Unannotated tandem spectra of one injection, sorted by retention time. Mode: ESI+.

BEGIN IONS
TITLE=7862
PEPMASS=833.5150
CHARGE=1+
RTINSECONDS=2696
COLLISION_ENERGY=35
421.3458 18
548.1238 37
573.4818 96
579.9880 20
680.4801 16
702.6068 38
704.3641 19
720.5035 34
746.2914 32
747.4099 81
751.7680 18
759.2790 58
760.9167 27
788.2585 20
797.4420 27
809.6464 100
814.4754 39
815.5605 55
END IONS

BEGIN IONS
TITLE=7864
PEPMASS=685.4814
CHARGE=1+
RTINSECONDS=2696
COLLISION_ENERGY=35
224.0425 9
266.0943 16
333.2097 8
375.0674 15
428.0978 12
429.2177 14
471.2724 17
476.4758 30
485.5817 16
517.0789 17
535.6035 16
573.4359 100
585.1538 21
587.2415 39
621.4246 11
641.0842 19
667.5687 22
676.0726 10
END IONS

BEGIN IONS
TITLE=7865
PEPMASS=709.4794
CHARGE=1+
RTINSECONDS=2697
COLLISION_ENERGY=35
510.3237 3
596.4513 23
597.5712 100
611.4286 8
614.5334 3
691.5624 5
END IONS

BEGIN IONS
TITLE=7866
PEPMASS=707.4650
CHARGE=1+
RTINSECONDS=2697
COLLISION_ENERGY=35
249.3033 2
315.1930 3
447.0482 2
489.3052 3
497.4510 2
503.5192 2
513.7369 3
519.2540 3
539.6000 2
557.1289 3
573.4787 3
595.5125 100
609.7399 3
613.5195 11
627.4370 4
END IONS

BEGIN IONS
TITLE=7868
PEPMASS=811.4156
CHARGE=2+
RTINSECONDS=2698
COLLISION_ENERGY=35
666.0930 22
679.7695 34
680.5162 51
722.7460 18
727.7587 9
736.3925 93
737.0538 100
788.1567 29
793.4371 14
801.8096 10
994.5139 7
1065.5084 9
1066.5742 8
1164.6453 18
1165.5955 22
1166.5903 9
1221.6047 11
1222.6471 8
END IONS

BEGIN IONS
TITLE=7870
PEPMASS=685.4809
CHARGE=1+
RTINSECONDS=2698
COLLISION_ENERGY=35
391.1625 23
407.1759 23
413.2639 17
431.9698 41
453.0490 20
475.5239 20
523.2361 23
551.0811 31
569.6065 21
573.4888 17
585.6534 26
586.9254 27
603.7774 38
626.2490 100
635.3046 18
642.8608 57
666.6406 18
668.4719 42
END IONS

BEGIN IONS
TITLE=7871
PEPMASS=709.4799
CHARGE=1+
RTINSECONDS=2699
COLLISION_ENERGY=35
596.4713 16
597.5685 100
691.3061 3
END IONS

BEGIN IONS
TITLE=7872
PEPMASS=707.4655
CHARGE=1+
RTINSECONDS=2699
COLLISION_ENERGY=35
405.4529 3
469.4542 2
521.6738 2
573.4791 3
595.5027 100
609.5307 2
689.6852 4
690.5600 2
END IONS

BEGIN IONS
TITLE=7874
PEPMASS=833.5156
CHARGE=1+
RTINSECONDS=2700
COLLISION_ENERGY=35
573.4843 100
606.3498 22
694.1006 22
695.5543 21
734.9525 35
745.1333 17
746.3745 19
747.4165 60
759.3128 34
763.4052 17
788.8061 16
801.1125 45
808.5586 26
809.4625 26
810.2983 69
811.2010 15
814.9758 75
815.9306 17
END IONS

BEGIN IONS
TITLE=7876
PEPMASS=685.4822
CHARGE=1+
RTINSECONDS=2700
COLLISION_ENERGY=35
296.1273 7
315.2351 28
406.2272 10
415.2845 25
416.0295 11
473.1791 12
557.5381 11
571.8229 11
573.3692 100
583.4299 18
585.2495 11
587.5166 78
605.3624 9
611.2103 60
620.9387 13
641.3098 8
656.7706 23
667.2344 11
END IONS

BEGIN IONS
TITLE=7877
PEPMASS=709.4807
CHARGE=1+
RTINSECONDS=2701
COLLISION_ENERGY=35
317.6572 3
353.1266 3
449.4373 4
461.3318 3
467.3671 6
484.3784 4
536.2479 4
540.2441 3
559.1413 3
596.3976 59
597.4382 100
611.6269 6
614.5677 8
638.5532 6
663.4399 5
676.4556 5
690.6491 10
691.4902 7
END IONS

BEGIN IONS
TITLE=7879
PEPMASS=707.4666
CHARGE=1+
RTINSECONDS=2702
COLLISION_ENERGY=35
521.4576 4
539.5676 3
559.4549 3
577.4282 3
595.4553 100
613.3681 4
END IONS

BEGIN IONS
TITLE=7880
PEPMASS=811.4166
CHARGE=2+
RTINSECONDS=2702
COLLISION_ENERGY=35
666.1419 9
680.1507 53
681.0244 7
722.6810 12
723.4860 4
736.6287 100
737.4787 22
788.1851 20
789.0342 5
793.2095 6
794.1149 7
994.5046 4
1065.5571 9
1164.6149 16
1165.6331 12
1166.6339 5
1221.6385 6
1222.5869 7
END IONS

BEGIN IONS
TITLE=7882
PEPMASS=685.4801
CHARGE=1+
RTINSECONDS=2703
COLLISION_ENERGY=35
213.1487 16
222.9474 12
243.2669 13
351.1234 11
385.4755 11
401.3605 13
475.5181 16
531.3625 18
537.7261 13
573.4210 100
587.7536 33
624.7210 15
626.2907 14
627.4669 18
640.5380 14
641.1959 14
653.2538 11
667.6124 27
END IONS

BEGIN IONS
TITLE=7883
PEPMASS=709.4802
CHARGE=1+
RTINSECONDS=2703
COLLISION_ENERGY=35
579.5170 3
596.7424 8
597.5026 100
611.5370 2
614.7683 2
END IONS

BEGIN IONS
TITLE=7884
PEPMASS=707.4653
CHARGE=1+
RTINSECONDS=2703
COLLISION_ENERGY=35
293.3492 2
352.3242 2
389.8006 3
451.3098 4
453.4538 2
469.2304 3
504.1201 3
577.4847 3
595.5457 100
609.4124 12
613.4277 4
653.0338 2
689.4589 8
690.5022 2
END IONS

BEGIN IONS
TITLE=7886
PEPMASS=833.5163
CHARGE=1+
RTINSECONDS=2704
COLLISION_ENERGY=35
453.3083 17
553.8065 18
573.3878 99
638.1301 20
670.4747 16
702.2559 16
703.2292 13
745.4222 11
746.4301 17
747.7354 30
754.0134 15
761.7124 37
792.5411 34
809.2543 65
809.9329 100
810.7818 27
814.3810 51
815.3654 67
END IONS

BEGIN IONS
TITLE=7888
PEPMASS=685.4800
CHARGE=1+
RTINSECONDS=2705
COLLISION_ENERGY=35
243.2318 9
303.2681 10
333.1411 9
377.3782 13
455.2006 15
473.5323 21
485.3208 8
499.4998 10
573.4039 64
574.0596 14
587.4767 100
601.1400 10
605.4182 24
625.1873 21
626.5823 9
627.6776 36
643.0184 11
667.4561 20
END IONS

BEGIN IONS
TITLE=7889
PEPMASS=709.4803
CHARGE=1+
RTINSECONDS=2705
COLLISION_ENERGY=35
579.3434 2
597.4529 100
691.4421 4
END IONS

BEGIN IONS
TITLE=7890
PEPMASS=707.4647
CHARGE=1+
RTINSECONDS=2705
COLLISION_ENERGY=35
521.5378 5
573.2958 5
595.5510 100
609.3698 11
613.4456 4
END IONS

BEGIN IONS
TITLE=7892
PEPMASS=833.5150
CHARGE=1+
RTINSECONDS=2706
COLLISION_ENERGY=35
274.3449 20
453.3494 17
552.2488 38
553.3633 20
561.0535 20
573.5724 96
605.4460 30
675.9205 21
694.9030 82
703.3241 20
728.0793 21
745.4340 21
746.7370 50
781.7047 21
808.3698 20
809.5574 100
814.2732 50
815.4219 48
END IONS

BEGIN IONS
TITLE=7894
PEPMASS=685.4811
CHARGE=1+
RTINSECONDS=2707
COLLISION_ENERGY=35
228.2670 8
317.2857 56
473.3341 16
485.2607 13
498.2078 8
503.6935 11
512.6201 18
525.6470 23
573.4346 39
587.6060 100
605.5670 56
625.6163 32
627.4600 25
641.4026 24
654.5053 25
657.5709 17
666.6718 55
668.6001 38
END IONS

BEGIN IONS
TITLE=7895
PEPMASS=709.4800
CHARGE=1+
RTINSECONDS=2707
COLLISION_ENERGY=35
561.6631 2
596.4660 10
597.5806 100
691.4534 3
END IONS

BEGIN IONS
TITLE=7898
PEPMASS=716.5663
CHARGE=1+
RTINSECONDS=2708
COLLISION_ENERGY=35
233.2426 24
455.2202 61
490.3815 24
502.6735 26
535.3605 64
553.2747 13
573.6993 12
596.5485 21
602.3388 21
618.2223 34
628.5457 25
637.2798 100
674.8539 18
688.9404 12
699.4841 15
END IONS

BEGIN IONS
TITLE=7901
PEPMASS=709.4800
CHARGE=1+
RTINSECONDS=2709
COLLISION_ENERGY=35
596.5506 17
597.4946 100
691.0124 5
END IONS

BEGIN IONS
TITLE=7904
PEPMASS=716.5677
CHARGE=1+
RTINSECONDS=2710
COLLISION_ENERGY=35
459.2908 40
479.0801 20
491.2758 12
501.1076 29
505.4715 48
554.3726 32
560.7667 33
575.3687 29
596.1530 32
604.8035 63
618.5613 100
659.7681 40
698.1664 16
699.3625 39
707.2811 67
END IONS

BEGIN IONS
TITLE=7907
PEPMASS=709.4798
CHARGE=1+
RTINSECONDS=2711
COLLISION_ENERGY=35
596.4067 10
597.4677 100
611.3890 3
END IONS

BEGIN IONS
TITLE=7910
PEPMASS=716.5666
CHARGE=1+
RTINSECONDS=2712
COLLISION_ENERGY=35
273.8826 13
298.2367 11
434.2807 34
483.3995 25
502.4719 53
505.2686 7
554.2952 18
555.4948 30
573.7859 23
583.3632 21
604.6160 35
608.5839 68
618.4600 100
689.6583 93
698.8178 26
END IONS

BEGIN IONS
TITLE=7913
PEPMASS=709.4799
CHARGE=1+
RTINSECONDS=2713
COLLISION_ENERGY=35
541.4916 3
561.8338 2
595.5472 3
596.8477 34
597.4962 100
611.1102 5
615.8561 3
691.2208 13
END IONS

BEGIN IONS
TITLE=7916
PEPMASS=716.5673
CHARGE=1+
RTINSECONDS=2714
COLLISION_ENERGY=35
244.7924 60
335.3686 26
435.9194 37
441.3577 95
453.6519 54
491.4957 79
515.5315 31
532.1548 40
573.3690 30
600.5432 37
604.6981 18
607.5521 27
618.3685 100
629.4531 73
670.6408 67
694.8389 19
697.7655 79
699.1382 73
END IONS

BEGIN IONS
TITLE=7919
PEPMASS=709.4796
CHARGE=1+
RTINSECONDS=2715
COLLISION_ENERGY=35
371.4239 4
419.6727 2
454.6932 3
540.9090 3
541.5246 4
561.6617 4
596.4957 33
597.5386 100
614.6010 2
630.2949 3
691.3190 8
END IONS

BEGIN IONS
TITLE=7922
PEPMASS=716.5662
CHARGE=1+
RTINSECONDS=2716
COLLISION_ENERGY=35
341.1821 25
366.1285 22
408.3297 25
414.9910 24
420.3796 27
424.3071 39
441.3100 21
460.2455 41
502.4734 37
515.5165 20
553.6027 90
573.4129 34
596.8018 31
598.6640 14
604.4655 15
618.1600 100
685.5893 24
698.7523 40
END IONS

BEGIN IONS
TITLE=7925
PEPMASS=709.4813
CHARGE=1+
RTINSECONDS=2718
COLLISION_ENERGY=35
375.2320 4
427.3033 4
467.4273 4
512.5253 4
521.3571 4
523.7493 3
538.4127 6
540.3740 3
541.9822 4
547.2753 3
592.4129 4
596.4824 61
597.4758 100
611.5267 3
614.7310 7
638.6414 4
676.7612 6
691.0689 4
END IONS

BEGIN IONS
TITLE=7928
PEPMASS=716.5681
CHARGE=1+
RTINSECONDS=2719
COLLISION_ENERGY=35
288.3214 52
413.1632 35
445.2125 80
491.8078 93
536.1736 36
537.2880 54
552.9680 69
573.3478 55
587.4861 26
598.7386 38
599.5414 46
604.3780 64
608.4904 48
618.4684 100
619.5374 31
673.4919 43
688.6624 33
698.7823 68
END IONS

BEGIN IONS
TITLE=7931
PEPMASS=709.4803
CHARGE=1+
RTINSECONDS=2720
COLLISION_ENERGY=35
453.0262 3
523.6232 3
579.4537 2
596.4444 23
597.5472 100
611.5750 2
614.6592 3
691.5206 4
END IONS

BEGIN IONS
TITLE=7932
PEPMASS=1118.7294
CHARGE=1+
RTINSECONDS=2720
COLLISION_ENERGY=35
410.3838 12
607.0275 8
685.3969 29
688.1766 16
736.5593 22
765.6239 29
866.3900 11
892.7819 34
917.3289 20
959.7373 6
962.7635 18
964.3639 26
1008.8711 9
1024.3568 45
1034.4650 29
1045.6721 21
1089.7681 18
1091.5591 100
END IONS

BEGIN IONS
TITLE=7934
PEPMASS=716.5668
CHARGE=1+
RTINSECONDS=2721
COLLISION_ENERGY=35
265.1178 21
308.3174 15
438.2673 79
540.4608 14
551.3854 24
573.5052 21
575.6190 58
596.5847 29
604.0912 96
604.8282 12
618.4901 100
670.2609 13
698.9457 57
END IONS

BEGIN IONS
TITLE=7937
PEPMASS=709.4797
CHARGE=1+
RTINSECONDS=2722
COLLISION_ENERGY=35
501.1586 2
579.5255 5
596.6516 16
597.5839 100
691.4247 5
END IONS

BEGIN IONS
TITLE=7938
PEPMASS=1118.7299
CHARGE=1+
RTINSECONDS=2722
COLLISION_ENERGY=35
329.3477 8
393.6786 31
722.4466 26
785.3818 6
866.8740 23
868.8210 9
876.2635 25
896.7921 100
910.6392 48
947.7946 8
962.3982 51
989.8280 7
1007.3851 39
1008.5784 99
1074.7764 18
1090.6438 7
1091.3569 91
1100.8782 11
END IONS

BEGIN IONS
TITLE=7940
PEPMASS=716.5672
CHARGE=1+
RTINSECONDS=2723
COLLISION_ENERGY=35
340.8685 37
352.8599 33
354.8419 29
439.2806 32
448.0693 46
491.5798 24
502.9724 61
575.1662 55
600.5531 53
604.4894 96
605.4528 29
613.6429 57
616.1992 55
618.4631 100
620.9120 26
687.7009 32
698.4630 81
700.0469 63
END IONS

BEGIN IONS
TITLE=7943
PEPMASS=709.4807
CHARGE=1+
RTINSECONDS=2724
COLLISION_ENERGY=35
579.5641 2
597.4758 100
691.4890 5
END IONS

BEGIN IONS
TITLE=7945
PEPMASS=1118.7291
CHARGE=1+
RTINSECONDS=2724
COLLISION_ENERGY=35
377.7239 73
588.5732 53
602.4717 42
727.4099 58
739.4406 62
791.7297 26
795.8350 85
809.8699 49
879.6265 30
896.6208 31
942.0985 38
1004.1991 28
1007.5894 52
1008.6714 48
1060.9731 47
1074.6558 98
1075.8907 100
1091.7086 61
END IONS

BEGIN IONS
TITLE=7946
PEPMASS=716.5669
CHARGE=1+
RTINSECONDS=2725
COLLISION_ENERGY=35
261.2095 8
319.1620 5
505.5875 13
536.3411 21
551.3531 7
573.4717 37
604.3488 38
608.2227 7
618.5193 100
625.6993 7
628.4922 19
636.0631 8
698.5986 9
699.4461 19
END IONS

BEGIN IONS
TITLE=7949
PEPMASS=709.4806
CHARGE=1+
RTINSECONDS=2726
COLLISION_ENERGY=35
596.5068 9
597.5593 100
691.5479 2
END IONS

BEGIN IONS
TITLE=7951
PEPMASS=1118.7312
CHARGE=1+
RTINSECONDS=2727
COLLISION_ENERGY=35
333.1889 16
473.5300 37
524.6019 26
624.2633 63
906.4894 22
948.5052 18
962.7350 62
1008.8492 72
1022.8475 49
1049.5593 100
1060.7905 46
1075.7931 49
1090.7896 62
1091.4456 50
1101.0518 78
END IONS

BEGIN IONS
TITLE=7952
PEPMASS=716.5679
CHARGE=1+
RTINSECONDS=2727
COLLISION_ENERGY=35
265.0161 23
282.2660 44
357.3854 38
404.0995 16
448.7442 100
460.2932 20
490.5127 22
493.2776 47
518.1054 25
519.4521 61
573.5332 100
608.0912 45
630.1962 47
657.5303 23
671.6880 32
673.5738 43
698.2836 29
END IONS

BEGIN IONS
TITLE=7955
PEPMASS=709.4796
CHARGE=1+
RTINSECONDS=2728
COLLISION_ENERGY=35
313.2728 2
373.1127 3
388.8802 4
427.4465 3
500.1920 5
504.5337 4
522.5946 3
540.3368 2
560.9128 2
578.2183 2
596.5629 51
597.4637 100
614.8386 7
620.4600 3
638.3496 2
690.8124 6
691.5383 5
END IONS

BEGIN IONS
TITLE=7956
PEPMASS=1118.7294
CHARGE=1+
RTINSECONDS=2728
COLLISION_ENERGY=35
496.4183 31
588.5569 21
717.3514 30
724.0792 17
738.3242 40
763.2336 34
812.3729 72
833.6344 31
877.6251 17
879.2329 19
934.6393 40
956.1591 26
960.6354 46
1008.4268 85
1075.8083 100
1088.8903 66
1089.9204 41
1091.6782 84
END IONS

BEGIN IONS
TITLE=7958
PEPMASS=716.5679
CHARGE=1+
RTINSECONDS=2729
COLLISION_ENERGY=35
312.8787 13
406.1404 26
448.2891 7
461.1943 18
504.4069 14
519.0807 9
554.7410 15
573.5724 18
597.8859 14
604.6535 28
618.4911 100
626.3566 55
658.1649 12
END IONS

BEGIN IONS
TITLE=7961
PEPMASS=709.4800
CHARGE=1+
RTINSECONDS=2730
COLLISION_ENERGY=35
596.6450 16
597.4991 100
691.5193 3
END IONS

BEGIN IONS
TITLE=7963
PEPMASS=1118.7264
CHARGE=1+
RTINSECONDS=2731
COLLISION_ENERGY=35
459.4145 15
588.1332 9
705.2882 8
716.3784 10
736.4344 14
768.7248 15
784.4933 7
795.2778 14
877.3931 22
879.8315 23
962.6487 15
984.7205 31
994.6528 47
1008.6946 24
1047.0076 37
1075.8979 20
1090.7383 35
1091.7448 100
END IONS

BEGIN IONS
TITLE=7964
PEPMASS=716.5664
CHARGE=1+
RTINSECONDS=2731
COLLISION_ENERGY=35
267.2038 27
281.2061 18
437.2485 15
438.3018 78
439.2666 18
443.9599 18
466.3633 20
505.6653 14
510.4283 29
519.3728 24
554.4594 20
555.6751 20
586.3042 25
595.9552 20
604.6527 52
617.8295 21
618.5540 100
642.5576 28
END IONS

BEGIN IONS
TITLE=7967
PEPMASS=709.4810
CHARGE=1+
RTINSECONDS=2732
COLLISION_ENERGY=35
314.0629 5
317.2322 3
325.6783 3
351.2514 4
374.0522 3
397.3311 3
487.0833 3
509.0891 3
539.6392 3
541.6241 3
579.5200 4
596.3360 35
597.5535 100
610.0969 3
611.4060 4
677.8088 4
690.7479 3
691.3819 6
END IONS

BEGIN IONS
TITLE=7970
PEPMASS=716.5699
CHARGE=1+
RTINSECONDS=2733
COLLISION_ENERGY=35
363.2358 14
428.2932 19
439.3650 77
519.5356 64
557.3206 16
572.5676 12
573.6888 89
598.5567 24
604.0023 10
609.4702 45
618.2896 64
644.4162 63
652.2642 24
685.6548 35
698.4863 100
END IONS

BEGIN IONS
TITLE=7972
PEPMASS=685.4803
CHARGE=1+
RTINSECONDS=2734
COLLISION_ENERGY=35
478.9922 25
486.4301 20
501.3085 19
531.5834 22
564.2559 34
572.4841 20
573.3477 56
587.5912 100
592.2290 20
596.4828 53
605.5024 19
625.1419 27
626.4977 27
649.1207 44
650.8848 30
652.8220 20
666.0975 17
667.6597 19
END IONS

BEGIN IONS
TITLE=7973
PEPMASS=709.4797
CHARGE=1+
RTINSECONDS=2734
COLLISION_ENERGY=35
523.4858 4
561.6058 3
579.4440 4
595.5296 3
596.9205 36
597.6545 100
611.4944 2
691.1030 9
END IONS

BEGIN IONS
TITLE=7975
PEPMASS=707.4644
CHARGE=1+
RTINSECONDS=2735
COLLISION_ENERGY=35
225.2006 2
493.4083 4
509.4246 3
581.0513 3
595.5135 100
609.3688 9
613.4963 10
675.1541 4
688.7928 3
END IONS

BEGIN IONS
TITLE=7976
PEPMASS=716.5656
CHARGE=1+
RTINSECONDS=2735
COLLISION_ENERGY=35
279.2127 12
439.4649 16
503.1178 17
513.0446 38
518.2122 26
519.4967 100
550.6924 22
554.6430 39
569.0878 21
573.5079 40
604.3705 84
618.4726 51
659.3315 10
681.3083 6
689.3936 11
698.5903 39
END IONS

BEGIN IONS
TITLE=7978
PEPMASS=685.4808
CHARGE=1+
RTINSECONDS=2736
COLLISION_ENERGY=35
223.9622 19
331.0161 10
391.3793 13
399.0397 34
425.7261 11
431.4880 10
436.2063 11
457.4995 34
486.7750 19
502.9226 12
573.5202 100
587.4698 29
596.7366 18
616.5546 13
627.4123 19
642.4277 32
643.1376 14
657.4571 10
END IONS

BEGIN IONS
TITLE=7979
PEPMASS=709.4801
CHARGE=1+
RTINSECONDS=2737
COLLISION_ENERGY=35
579.5251 2
596.4892 7
597.5914 100
691.2330 3
END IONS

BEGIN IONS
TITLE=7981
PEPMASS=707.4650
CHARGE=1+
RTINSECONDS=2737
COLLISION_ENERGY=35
268.9829 2
413.5015 3
442.2819 3
467.1768 3
469.2593 3
573.4638 3
577.7514 2
595.4915 100
609.4864 11
613.5529 5
666.8140 4
END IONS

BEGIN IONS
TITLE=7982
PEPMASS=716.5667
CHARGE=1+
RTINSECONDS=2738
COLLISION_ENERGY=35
277.1374 24
372.2701 15
391.3230 16
439.1205 100
491.1712 21
519.3853 88
555.5204 24
570.3300 6
573.5662 18
595.2093 29
604.4907 45
618.7466 9
622.8324 12
672.4117 28
699.3581 19
END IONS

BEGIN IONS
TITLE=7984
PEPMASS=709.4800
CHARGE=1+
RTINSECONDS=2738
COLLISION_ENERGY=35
596.7181 12
597.4907 100
611.4023 3
691.3627 4
END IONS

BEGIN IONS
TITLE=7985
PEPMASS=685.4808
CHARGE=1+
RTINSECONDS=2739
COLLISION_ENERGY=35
201.1017 9
268.1849 22
340.7532 12
351.3632 13
364.9678 13
472.0620 10
475.1951 12
499.6720 11
517.3034 16
531.7704 14
533.3620 17
573.4452 83
587.4404 22
596.3435 43
625.9439 18
627.7098 11
653.4766 10
667.2565 100
END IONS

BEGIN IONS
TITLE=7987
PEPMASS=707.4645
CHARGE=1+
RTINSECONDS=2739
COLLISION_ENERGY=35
451.2202 2
481.1279 2
503.3162 11
577.3371 4
591.5565 2
595.4515 100
609.3362 7
613.4985 5
675.5513 4
END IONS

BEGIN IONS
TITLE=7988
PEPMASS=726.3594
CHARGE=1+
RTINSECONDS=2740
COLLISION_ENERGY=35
302.2431 11
331.2624 14
359.2836 15
371.3021 23
462.7043 20
478.8317 15
525.6464 13
562.1373 20
613.4969 100
614.1722 11
627.5723 26
635.7249 27
654.5193 21
665.8034 17
689.4811 12
697.7742 38
707.1732 22
708.5951 11
END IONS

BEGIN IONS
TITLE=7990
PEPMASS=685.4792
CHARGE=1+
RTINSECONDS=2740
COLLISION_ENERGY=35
266.2065 16
319.1912 19
323.0432 16
381.1860 26
423.1350 28
512.2025 30
539.0586 41
545.3497 19
564.6260 17
573.3121 100
579.5624 34
583.8648 17
596.1905 29
625.6194 70
626.4257 54
639.4361 17
655.9667 18
667.5811 30
END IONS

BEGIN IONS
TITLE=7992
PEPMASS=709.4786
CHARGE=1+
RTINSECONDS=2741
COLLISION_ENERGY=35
317.1108 3
397.1115 2
448.2360 3
452.9924 2
513.5428 3
523.5272 6
527.3745 2
596.4518 15
597.4733 100
611.2989 9
691.3600 7
END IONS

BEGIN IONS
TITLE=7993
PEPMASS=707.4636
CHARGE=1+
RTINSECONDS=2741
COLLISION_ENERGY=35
393.4448 3
447.2074 3
521.4942 3
526.2054 2
573.4089 3
595.4955 100
609.3145 4
613.5613 16
689.4730 5
END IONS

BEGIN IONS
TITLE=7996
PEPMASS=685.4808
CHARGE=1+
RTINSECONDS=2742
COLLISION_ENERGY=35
267.1209 6
275.3141 28
341.2420 19
372.7014 15
473.2186 24
502.5675 16
505.2516 19
510.3818 7
523.4836 12
564.4755 12
573.6375 100
587.6563 73
596.6772 10
605.6583 14
622.1500 6
625.7983 8
653.4240 14
667.1833 55
END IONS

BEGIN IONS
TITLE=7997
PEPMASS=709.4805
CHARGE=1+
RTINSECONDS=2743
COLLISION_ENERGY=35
350.4115 3
452.2708 4
452.9996 3
463.2802 3
500.3627 3
504.4969 3
522.5637 4
577.6846 3
579.2576 3
596.4486 39
597.5315 100
609.3685 2
611.4677 3
614.7891 5
625.1564 2
638.0759 2
663.4669 3
691.5088 12
END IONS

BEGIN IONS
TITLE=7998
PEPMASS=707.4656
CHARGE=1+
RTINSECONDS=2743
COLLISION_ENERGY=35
311.0104 2
317.0470 3
333.1487 2
425.9258 2
457.4839 3
481.4612 2
521.4882 3
573.3907 4
577.6127 7
590.6848 3
595.5456 100
609.4466 12
613.5704 2
689.6586 9
END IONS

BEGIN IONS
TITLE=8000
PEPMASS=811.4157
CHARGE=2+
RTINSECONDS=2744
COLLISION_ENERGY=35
666.1146 20
680.0608 78
680.9911 18
722.6544 22
727.7878 7
736.4075 100
737.0599 96
788.1611 36
793.1778 16
793.9146 6
801.7752 7
994.5694 7
1065.5303 13
1066.6016 8
1164.5691 23
1165.5820 20
1221.6804 11
1222.6255 9
END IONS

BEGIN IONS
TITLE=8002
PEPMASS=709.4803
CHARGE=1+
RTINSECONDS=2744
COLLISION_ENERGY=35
561.3705 3
597.4111 100
611.4162 3
END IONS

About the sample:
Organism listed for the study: Brassica oleracea var. capitata
MS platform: LTQ-FT (Thermo Fisher Scientific)
This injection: cultivar: Satsukiou; tissue: leaf; organism: Brassica oleracea var. capitata
Data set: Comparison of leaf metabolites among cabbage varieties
